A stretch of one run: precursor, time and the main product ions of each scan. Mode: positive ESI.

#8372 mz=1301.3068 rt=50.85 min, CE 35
# top (over 50%)
519.528 1137.680 1191.196
# high (15 to 50%)
615.862 626.094 634.316 1001.677 1214.490 1256.591 1283.388

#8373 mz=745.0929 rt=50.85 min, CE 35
# top (over 50%)
703.966
# mid (4 to 15%)
581.968 673.787 721.577 726.195 727.279
# low (up to 4%)
271.089 475.194 496.383 720.752

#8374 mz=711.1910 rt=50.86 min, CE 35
# top (over 50%)
271.040 433.078
# mid (4 to 15%)
261.136 549.199
# low (up to 4%)
365.189 693.335

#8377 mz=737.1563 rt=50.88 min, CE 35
# top (over 50%)
271.057 605.051
# high (15 to 50%)
519.105
# mid (4 to 15%)
561.159 651.100
# low (up to 4%)
403.221 433.096 489.162 719.171

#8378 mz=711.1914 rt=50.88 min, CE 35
# top (over 50%)
271.049 433.080
# mid (4 to 15%)
261.129 549.238
# low (up to 4%)
313.168 321.203 693.298

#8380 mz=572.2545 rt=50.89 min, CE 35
# top (over 50%)
230.950 389.066 406.884 424.766
# high (15 to 50%)
248.938 303.098 343.068 361.018
# mid (4 to 15%)
213.062 423.994

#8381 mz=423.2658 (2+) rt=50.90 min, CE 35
# top (over 50%)
405.316
# mid (4 to 15%)
221.240 275.350 309.128 343.286 351.831 365.169 381.236 390.659 392.312

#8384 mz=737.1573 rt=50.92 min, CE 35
# top (over 50%)
271.103 519.097 605.111
# mid (4 to 15%)
433.116 651.068
# low (up to 4%)
475.163 489.192 561.212

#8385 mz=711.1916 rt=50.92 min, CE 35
# top (over 50%)
271.120 433.037
# mid (4 to 15%)
261.099 549.114
# low (up to 4%)
692.286 693.330

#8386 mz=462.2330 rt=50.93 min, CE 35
# top (over 50%)
265.160 283.107
# high (15 to 50%)
151.097 175.104 229.203 277.105 312.941 408.787 444.172 444.900

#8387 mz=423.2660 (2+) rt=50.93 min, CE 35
# top (over 50%)
405.207
# mid (4 to 15%)
230.281 293.438 348.171 361.842 377.419 381.460 387.778 395.165 408.255

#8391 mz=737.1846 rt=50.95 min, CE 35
# top (over 50%)
271.048 519.099
# high (15 to 50%)
605.134
# mid (4 to 15%)
433.094 651.119
# low (up to 4%)
475.166 489.253

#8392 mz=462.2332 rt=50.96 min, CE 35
# top (over 50%)
265.166 283.184 444.316
# high (15 to 50%)
151.160 174.922 217.197 247.140 312.123 313.011
# mid (4 to 15%)
445.057

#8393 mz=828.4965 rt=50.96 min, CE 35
# top (over 50%)
792.814
# high (15 to 50%)
322.985 366.947 628.990 793.449
# mid (4 to 15%)
234.940 278.958 411.237 454.992 810.283

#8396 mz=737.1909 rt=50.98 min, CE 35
# top (over 50%)
271.051 519.133
# high (15 to 50%)
605.047
# mid (4 to 15%)
433.096 651.239
# low (up to 4%)
475.162 489.262

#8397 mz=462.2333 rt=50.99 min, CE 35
# top (over 50%)
265.172 283.171
# high (15 to 50%)
133.027 151.020 174.823 294.917 312.903 409.012 444.107 444.906

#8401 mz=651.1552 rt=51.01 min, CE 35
# top (over 50%)
271.075 519.140
# mid (4 to 15%)
433.073 565.105
# low (up to 4%)
403.193 475.180

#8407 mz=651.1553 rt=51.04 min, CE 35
# top (over 50%)
271.073 519.104
# mid (4 to 15%)
433.036 565.062
# low (up to 4%)
475.064

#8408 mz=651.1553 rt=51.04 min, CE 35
# top (over 50%)
271.124 519.148
# high (15 to 50%)
272.077 520.100
# mid (4 to 15%)
433.045 565.112 566.076
# low (up to 4%)
434.167 475.134 476.125

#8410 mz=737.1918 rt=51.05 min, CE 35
# top (over 50%)
271.081 519.114
# mid (4 to 15%)
272.113 433.118 489.229 520.102 605.116 651.101
# low (up to 4%)
475.153

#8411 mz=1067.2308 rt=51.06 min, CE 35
# top (over 50%)
435.271 644.159 936.243 992.852 1014.845 1017.603 1023.574 1038.160 1048.520 1049.272

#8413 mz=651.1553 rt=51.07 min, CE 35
# top (over 50%)
271.100 519.129
# mid (4 to 15%)
433.019 565.091
# low (up to 4%)
403.128 475.147

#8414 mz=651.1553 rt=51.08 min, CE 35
# top (over 50%)
271.053 272.143 520.157
# high (15 to 50%)
519.108
# mid (4 to 15%)
434.184 566.229
# low (up to 4%)
433.052 475.117 476.212 565.267

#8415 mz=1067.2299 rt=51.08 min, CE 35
# top (over 50%)
891.372 989.071 1023.514
# high (15 to 50%)
359.949 634.175 847.635 863.216 936.432 992.352 1046.970

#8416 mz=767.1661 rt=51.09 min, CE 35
# top (over 50%)
301.128 635.234
# high (15 to 50%)
549.114
# mid (4 to 15%)
258.083 605.412 681.077
# low (up to 4%)
286.153 463.149 519.120 591.183

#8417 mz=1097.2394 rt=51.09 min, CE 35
# top (over 50%)
877.403 921.472 934.630 1053.322 1078.351
# high (15 to 50%)
707.499 898.478 928.838 955.374 1052.373

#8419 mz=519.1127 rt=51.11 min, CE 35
# top (over 50%)
271.081
# low (up to 4%)
433.137

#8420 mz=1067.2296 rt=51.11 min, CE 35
# top (over 50%)
430.213 757.510 885.330 989.151 1022.690
# high (15 to 50%)
448.875 722.090 904.194 934.352 1035.274

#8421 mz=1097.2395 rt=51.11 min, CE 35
# top (over 50%)
517.244 783.758 942.252 1052.721
# high (15 to 50%)
555.072 673.949 740.529 916.107 979.975 1053.695

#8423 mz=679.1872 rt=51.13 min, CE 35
# top (over 50%)
647.140 660.141
# high (15 to 50%)
271.117 503.037 522.297 628.223 661.341
# mid (4 to 15%)
315.199 571.079 643.115

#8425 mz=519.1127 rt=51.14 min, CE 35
# top (over 50%)
271.042

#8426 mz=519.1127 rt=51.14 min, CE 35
# top (over 50%)
271.152 272.066
# low (up to 4%)
433.100 434.095

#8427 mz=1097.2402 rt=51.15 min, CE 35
# top (over 50%)
1053.511
# high (15 to 50%)
503.414 571.555 611.573 792.485 848.506 1009.501 1010.496 1052.414 1078.617

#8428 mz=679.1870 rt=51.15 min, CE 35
# top (over 50%)
647.234 660.220 661.297
# high (15 to 50%)
271.166 395.015 503.200 522.333 570.935 646.239
# mid (4 to 15%)
464.362

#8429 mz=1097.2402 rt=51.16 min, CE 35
# top (over 50%)
407.033 921.393 922.747 1012.360 1053.488 1062.779
# high (15 to 50%)
545.288 551.973 919.432 1079.325

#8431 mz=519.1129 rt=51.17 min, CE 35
# top (over 50%)
271.054
# low (up to 4%)
433.054

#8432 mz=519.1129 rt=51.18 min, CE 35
# top (over 50%)
271.085 272.072
# low (up to 4%)
434.167

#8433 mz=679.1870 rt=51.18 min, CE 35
# top (over 50%)
522.140 647.345 660.133
# high (15 to 50%)
271.109 628.884 646.179 661.071
# mid (4 to 15%)
570.985 642.820 648.363

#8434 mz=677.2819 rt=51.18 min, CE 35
# top (over 50%)
659.148
# high (15 to 50%)
627.267 645.323 658.426
# mid (4 to 15%)
271.171 305.139 500.220 641.347
# low (up to 4%)
285.061 631.264

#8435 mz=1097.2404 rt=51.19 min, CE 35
# top (over 50%)
696.455 787.460 981.099 1003.671
# high (15 to 50%)
478.450 604.590 738.146 749.602 850.233 1080.365

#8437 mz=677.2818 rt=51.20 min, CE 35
# top (over 50%)
659.179
# high (15 to 50%)
627.152 645.223
# mid (4 to 15%)
501.441 633.175 644.314 658.526
# low (up to 4%)
271.147 385.372 640.216

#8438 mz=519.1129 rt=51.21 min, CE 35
# top (over 50%)
271.097 272.114
# mid (4 to 15%)
434.104
# low (up to 4%)
433.063

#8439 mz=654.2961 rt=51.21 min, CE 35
# top (over 50%)
482.893
# high (15 to 50%)
271.050 272.097 273.158 306.897 428.993 447.196 464.892 521.201 522.231

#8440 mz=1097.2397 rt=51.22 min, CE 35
# top (over 50%)
789.131 918.351 923.773 936.734 1053.934 1065.359
# high (15 to 50%)
749.481 779.183 804.573 899.462

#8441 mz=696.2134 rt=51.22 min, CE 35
# top (over 50%)
301.228 571.036 677.239 678.107 678.739
# high (15 to 50%)
302.220 395.176 463.212 464.179 502.886

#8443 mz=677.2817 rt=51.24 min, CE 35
# top (over 50%)
659.278
# high (15 to 50%)
658.461
# mid (4 to 15%)
500.320 627.166 645.391
# low (up to 4%)
270.995 429.305 501.320 633.106 644.756

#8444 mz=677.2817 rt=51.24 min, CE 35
# top (over 50%)
660.143
# mid (4 to 15%)
271.189 319.091 473.974 502.180 549.048 628.059 642.733 645.806 661.158

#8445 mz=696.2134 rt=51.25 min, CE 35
# top (over 50%)
571.038 677.412 678.565
# high (15 to 50%)
301.088 302.133 502.873
# mid (4 to 15%)
463.149 519.019 534.088 659.305

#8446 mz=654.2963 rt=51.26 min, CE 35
# top (over 50%)
483.000
# high (15 to 50%)
271.077 272.167 273.173 274.174 307.100 447.061 465.085 521.159 522.190

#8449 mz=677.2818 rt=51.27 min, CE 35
# top (over 50%)
660.263
# mid (4 to 15%)
389.857 427.123 502.147 516.174 549.337 607.636 628.009 646.078 659.452

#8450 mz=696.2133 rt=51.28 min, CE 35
# top (over 50%)
301.160 678.393
# high (15 to 50%)
286.147 302.148 395.067 502.828 571.020 660.391 677.376 679.053

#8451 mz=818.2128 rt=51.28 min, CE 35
# top (over 50%)
519.092
# high (15 to 50%)
271.121 570.155
# mid (4 to 15%)
433.104 552.229
# low (up to 4%)
475.140 800.240

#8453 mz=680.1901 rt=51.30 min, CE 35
# top (over 50%)
647.266
# high (15 to 50%)
271.143 499.206 522.029 648.241 654.144 661.197 662.323
# mid (4 to 15%)
272.160 644.339

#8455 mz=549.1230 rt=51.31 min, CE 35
# top (over 50%)
301.089
# high (15 to 50%)
463.065
# mid (4 to 15%)
505.105
# low (up to 4%)
531.115

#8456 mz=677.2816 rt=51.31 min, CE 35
# top (over 50%)
660.304
# high (15 to 50%)
587.930 646.319
# mid (4 to 15%)
502.160 509.143 515.851 544.119 616.601 628.202 642.589

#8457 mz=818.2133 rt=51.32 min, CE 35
# top (over 50%)
519.150
# high (15 to 50%)
271.141 570.311
# mid (4 to 15%)
433.162 552.289
# low (up to 4%)
475.185 800.346

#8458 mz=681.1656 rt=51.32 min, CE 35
# top (over 50%)
301.078 549.109
# mid (4 to 15%)
286.072 463.155 595.078
# low (up to 4%)
258.104 433.195 505.136

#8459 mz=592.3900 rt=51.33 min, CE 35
# top (over 50%)
575.263
# high (15 to 50%)
190.235 190.888 235.026 265.323 279.134 323.262 533.516 546.106 574.413

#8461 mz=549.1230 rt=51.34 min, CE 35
# top (over 50%)
301.060
# high (15 to 50%)
463.052
# mid (4 to 15%)
505.146
# low (up to 4%)
531.043

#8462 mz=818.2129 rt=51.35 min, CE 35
# top (over 50%)
519.117
# high (15 to 50%)
271.062 570.292
# mid (4 to 15%)
433.037 552.164 800.163
# low (up to 4%)
313.157 475.214

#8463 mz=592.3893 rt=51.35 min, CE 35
# top (over 50%)
235.162 323.270 355.050 367.237 411.086 429.200 564.300 564.932 574.288 575.062

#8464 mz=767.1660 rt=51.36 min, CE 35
# top (over 50%)
301.059 635.128
# high (15 to 50%)
549.133
# mid (4 to 15%)
591.175 681.064 734.313
# low (up to 4%)
258.095 286.092 433.162 617.181

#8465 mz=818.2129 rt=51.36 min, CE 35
# top (over 50%)
519.115 520.085
# high (15 to 50%)
271.051 272.191 571.171
# mid (4 to 15%)
433.017 434.090 553.188 570.169 801.271

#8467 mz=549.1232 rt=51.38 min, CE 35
# top (over 50%)
301.057
# high (15 to 50%)
463.120
# mid (4 to 15%)
505.074
# low (up to 4%)
531.077

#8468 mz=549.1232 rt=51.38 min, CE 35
# top (over 50%)
301.170
# high (15 to 50%)
463.060
# mid (4 to 15%)
302.135
# low (up to 4%)
464.069 505.107

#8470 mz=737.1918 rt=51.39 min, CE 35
# top (over 50%)
271.072 519.069
# mid (4 to 15%)
489.273 605.166 651.130
# low (up to 4%)
433.140

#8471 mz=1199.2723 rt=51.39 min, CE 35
# top (over 50%)
1017.400
# high (15 to 50%)
540.303 1008.586 1018.505 1036.439 1180.706 1181.625

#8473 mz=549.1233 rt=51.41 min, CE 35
# top (over 50%)
301.106
# high (15 to 50%)
463.123
# mid (4 to 15%)
302.103 464.064 505.080
# low (up to 4%)
531.064

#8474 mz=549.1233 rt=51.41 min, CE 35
# top (over 50%)
301.135 302.139
# high (15 to 50%)
303.130 464.127 465.122
# mid (4 to 15%)
463.306 506.184
# low (up to 4%)
507.217 532.145 533.231

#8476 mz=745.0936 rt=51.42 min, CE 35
# top (over 50%)
704.134
# mid (4 to 15%)
685.494 703.449 721.752 726.124 726.967
# low (up to 4%)
271.214 583.538 708.550 728.751

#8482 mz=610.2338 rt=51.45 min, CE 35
# top (over 50%)
309.034
# high (15 to 50%)
521.216 539.064 556.893
# mid (4 to 15%)
291.019 326.934 345.066 574.495 575.140 592.267

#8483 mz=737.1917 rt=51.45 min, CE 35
# top (over 50%)
271.066 519.049
# mid (4 to 15%)
433.182 489.169 605.190 651.101
# low (up to 4%)
313.128

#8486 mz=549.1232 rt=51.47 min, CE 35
# top (over 50%)
301.115 302.156 303.133
# high (15 to 50%)
464.277 465.186
# mid (4 to 15%)
463.221 507.203 533.226
# low (up to 4%)
506.225 532.490

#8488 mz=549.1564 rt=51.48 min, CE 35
# top (over 50%)
301.060
# high (15 to 50%)
463.063
# mid (4 to 15%)
505.109
# low (up to 4%)
255.131 531.185

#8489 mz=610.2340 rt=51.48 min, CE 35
# top (over 50%)
309.244
# high (15 to 50%)
520.999 539.171 556.883
# mid (4 to 15%)
290.937 327.068 345.038 538.496 575.046 592.394

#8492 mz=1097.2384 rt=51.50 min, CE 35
# top (over 50%)
1052.447 1079.729
# high (15 to 50%)
451.241 566.610 737.468 767.265 831.391 910.453 934.326 962.147

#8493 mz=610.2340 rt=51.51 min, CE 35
# top (over 50%)
309.201 538.937
# high (15 to 50%)
521.141 556.824
# mid (4 to 15%)
291.009 327.012 344.906 520.515 575.049 592.521

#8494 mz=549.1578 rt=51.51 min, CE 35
# top (over 50%)
301.153
# high (15 to 50%)
463.068
# mid (4 to 15%)
505.131
# low (up to 4%)
255.166 531.032

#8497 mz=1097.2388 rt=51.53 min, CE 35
# top (over 50%)
666.116 935.290 955.522 1046.127 1052.800 1053.778 1065.518 1079.519
# high (15 to 50%)
1013.334 1064.729

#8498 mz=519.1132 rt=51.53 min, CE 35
# top (over 50%)
271.071
# mid (4 to 15%)
433.109

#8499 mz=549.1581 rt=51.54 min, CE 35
# top (over 50%)
301.099
# high (15 to 50%)
463.074
# mid (4 to 15%)
505.215
# low (up to 4%)
255.155 417.193 531.037

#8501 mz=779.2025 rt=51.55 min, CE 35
# top (over 50%)
271.097 519.059
# mid (4 to 15%)
433.080 531.250 693.196
# low (up to 4%)
475.183 760.257 761.131

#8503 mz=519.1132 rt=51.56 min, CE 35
# top (over 50%)
271.042
# mid (4 to 15%)
433.093

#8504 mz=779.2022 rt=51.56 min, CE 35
# top (over 50%)
271.034 519.120
# mid (4 to 15%)
433.170 475.121 531.227 693.213
# low (up to 4%)
501.041 760.282 761.302

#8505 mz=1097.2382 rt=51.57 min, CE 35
# top (over 50%)
1052.626 1064.131 1079.273
# high (15 to 50%)
603.311 787.366 849.500 877.527 928.538 932.048 1047.474

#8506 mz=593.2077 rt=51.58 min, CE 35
# top (over 50%)
575.089
# high (15 to 50%)
385.315 424.987 429.274 469.107 554.841 573.092
# mid (4 to 15%)
411.047 487.065 526.371

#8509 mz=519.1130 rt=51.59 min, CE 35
# top (over 50%)
271.045
# low (up to 4%)
433.060

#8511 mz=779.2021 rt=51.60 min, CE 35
# top (over 50%)
271.104 519.121
# mid (4 to 15%)
433.092 475.232 531.191
# low (up to 4%)
693.127 760.490

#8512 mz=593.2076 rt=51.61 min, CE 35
# top (over 50%)
425.070 575.198
# high (15 to 50%)
310.273 323.020 366.661 385.143 429.080 469.298 486.709 507.192

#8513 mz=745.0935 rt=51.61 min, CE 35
# top (over 50%)
704.048
# mid (4 to 15%)
674.004 721.393 722.041
# low (up to 4%)
571.857 720.430 726.300

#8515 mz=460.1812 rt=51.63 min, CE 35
# top (over 50%)
195.031 219.127 261.040 406.993
# high (15 to 50%)
303.167 425.047 442.709
# mid (4 to 15%)
178.085 236.993 389.086

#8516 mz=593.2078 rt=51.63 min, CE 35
# top (over 50%)
425.075 575.259
# high (15 to 50%)
191.046 309.147 367.213 468.972 487.061 548.394 556.996 573.142

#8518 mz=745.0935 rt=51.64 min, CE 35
# top (over 50%)
704.122
# mid (4 to 15%)
703.513 721.513
# low (up to 4%)
571.967 582.421 673.888 686.159 726.732

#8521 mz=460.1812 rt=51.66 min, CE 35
# top (over 50%)
195.000 219.021 261.160 407.036
# high (15 to 50%)
303.088 389.008 424.898 442.987
# mid (4 to 15%)
237.065 406.366

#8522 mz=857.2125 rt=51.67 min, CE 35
# top (over 50%)
271.040 519.085
# mid (4 to 15%)
321.188 433.117 651.174
# low (up to 4%)
475.219 587.062 609.090 703.143 771.140

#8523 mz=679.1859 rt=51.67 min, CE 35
# top (over 50%)
271.089
# mid (4 to 15%)
519.169 593.162 647.362 661.172
# low (up to 4%)
522.292 547.136 635.292 643.371 660.395

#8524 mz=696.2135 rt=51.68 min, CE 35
# top (over 50%)
315.058 394.997 502.697 570.910 678.440
# high (15 to 50%)
301.156 316.078 477.193 677.384
# mid (4 to 15%)
376.929

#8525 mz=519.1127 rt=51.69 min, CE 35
# top (over 50%)
271.163 272.086
# mid (4 to 15%)
434.157
# low (up to 4%)
433.004

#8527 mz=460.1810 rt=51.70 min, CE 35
# top (over 50%)
195.158 219.022 261.116 407.036
# high (15 to 50%)
303.135 389.050 425.069 442.383
# mid (4 to 15%)
237.082 285.161

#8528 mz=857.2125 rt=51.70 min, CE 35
# top (over 50%)
271.121 519.104
# mid (4 to 15%)
321.170 433.067 609.154 651.139
# low (up to 4%)
313.122 587.149 703.151 771.010

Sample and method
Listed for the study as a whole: Petroselinum crispum, blank sample
Acquired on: LTQ-FT (Thermo Fisher Scientific)
Sample: treatment: greenhouse grown, 34S labeled; organism: Petroselinum crispum; cultivar: Paramount; tissue: shoot
Study: LC-MS analysis of parsley
